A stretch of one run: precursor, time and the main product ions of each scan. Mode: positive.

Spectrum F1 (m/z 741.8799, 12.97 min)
                m/z  relative abundance
---------------------------------------
            158.995                  20
            200.986                  21
            226.988                 100
            266.008                  28
            362.987                  19
            402.004                  17
            404.988                  17
            430.978                  19
            431.004                  24
            472.990                  14

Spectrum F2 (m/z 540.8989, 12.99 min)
                m/z  relative abundance
---------------------------------------
            135.026                  27
            200.987                  50
            226.994                  51
            244.963                  20
            266.010                  45
            271.029                  21
            294.985                  13
            336.986                 100
            362.990                  18
            475.127                  14

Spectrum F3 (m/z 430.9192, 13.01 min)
                m/z  relative abundance
---------------------------------------
             90.992                  12
            158.992                 100
            159.999                   4
            177.008                   4
            226.992                  30
            349.335                   5
            415.375                   5

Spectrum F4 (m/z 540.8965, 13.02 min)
                m/z  relative abundance
---------------------------------------
            198.008                  25
            200.987                 100
            203.061                  15
            226.991                  40
            266.009                  24
            336.984                  62
            336.988                  46
            404.985                  16
            447.985                  15
            493.978                  18

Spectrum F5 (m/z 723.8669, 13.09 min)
                m/z  relative abundance
---------------------------------------
            158.992                  40
            226.991                 100
            336.982                  28
            362.989                  64
            404.983                  17
            430.989                  22
            472.978                  35
            608.989                  30
            685.540                  18
            702.990                  23

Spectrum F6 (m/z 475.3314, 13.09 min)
                m/z  relative abundance
---------------------------------------
             90.994                  46
            158.991                  63
            200.098                  36
            200.984                 100
            226.988                  63
            259.098                  46
            316.210                  46
            317.273                  45
            424.945                  40
            473.400                  58

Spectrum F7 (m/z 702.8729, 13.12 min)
                m/z  relative abundance
---------------------------------------
            158.983                  13
            226.979                 100
            294.974                  11
            362.971                  27
            430.966                  20

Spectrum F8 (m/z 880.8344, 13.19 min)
                m/z  relative abundance
---------------------------------------
            158.973                  30
            226.960                 100
            242.934                  37
            294.956                  21
            336.943                  42
            404.935                  56
            472.921                  44
            498.934                  28
            540.913                  42
            608.902                  21

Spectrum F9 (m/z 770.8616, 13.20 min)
                m/z  relative abundance
---------------------------------------
            158.967                   9
            226.954                 100
            294.943                   9
            362.930                  54
            364.938                   6
            430.919                  40
            431.923                   5
            498.907                   7
            566.900                   7
            702.870                   5

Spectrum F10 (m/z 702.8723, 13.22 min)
                m/z  relative abundance
---------------------------------------
            158.964                   7
            226.951                 100
            227.951                   6
            294.937                  14
            362.925                  33
            430.913                  13
            498.898                   5
            566.903                   4

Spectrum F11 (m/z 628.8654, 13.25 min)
                m/z  relative abundance
---------------------------------------
            158.965                  21
            220.933                  24
            226.953                  18
            242.926                   7
            288.920                 100
            289.911                   9
            350.888                  10
            354.903                   7
            356.900                   9
            418.877                  17

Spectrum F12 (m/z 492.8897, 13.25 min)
                m/z  relative abundance
---------------------------------------
            220.934                 100
            221.936                   8
            226.956                  10
            236.857                   9
            239.948                  10
            288.920                  51
            290.875                   9
            304.882                   9
            350.897                  20
            431.905                   9

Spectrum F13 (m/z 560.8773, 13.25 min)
                m/z  relative abundance
---------------------------------------
            106.948                  11
            158.965                  14
            204.964                   8
            220.930                  65
            224.925                   9
            226.950                  29
            263.931                   8
            288.921                 100
            290.929                  11
            356.904                   8

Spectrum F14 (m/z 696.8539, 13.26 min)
                m/z  relative abundance
---------------------------------------
            158.961                  15
            220.934                  22
            226.949                  22
            288.921                 100
            289.918                  12
            356.902                  27
            362.910                  12
            398.902                  13
            424.893                  13
            466.856                  13

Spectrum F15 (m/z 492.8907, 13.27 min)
                m/z  relative abundance
---------------------------------------
            220.931                 100
            221.937                  17
            222.940                  13
            226.949                  21
            227.955                  14
            288.916                  77
            289.921                  33
            325.876                  13
            350.890                  15
            412.856                  15

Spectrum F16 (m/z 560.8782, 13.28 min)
                m/z  relative abundance
---------------------------------------
            158.965                  15
            220.934                  58
            221.934                  12
            226.949                  23
            286.906                  10
            288.919                 100
            289.913                  14
            290.924                  10
            340.869                  10
            418.865                  12

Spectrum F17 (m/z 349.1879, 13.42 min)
                m/z  relative abundance
---------------------------------------
            143.996                  20
            158.893                  17
            158.923                  18
            174.899                  18
            188.911                  17
            212.022                  18
            218.887                  20
            262.876                  17
            322.914                  19
            349.187                 100

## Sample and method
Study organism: Scleractinia
Mass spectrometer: maXis
Preparation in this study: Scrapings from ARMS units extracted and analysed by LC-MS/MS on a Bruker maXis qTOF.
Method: maXis qTOF LC-MS
Material: ARMS unit scrapings
Setting: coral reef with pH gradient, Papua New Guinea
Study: Papua New Guinea pH gradient ARMS
Keywords: marine, coral, ARMS
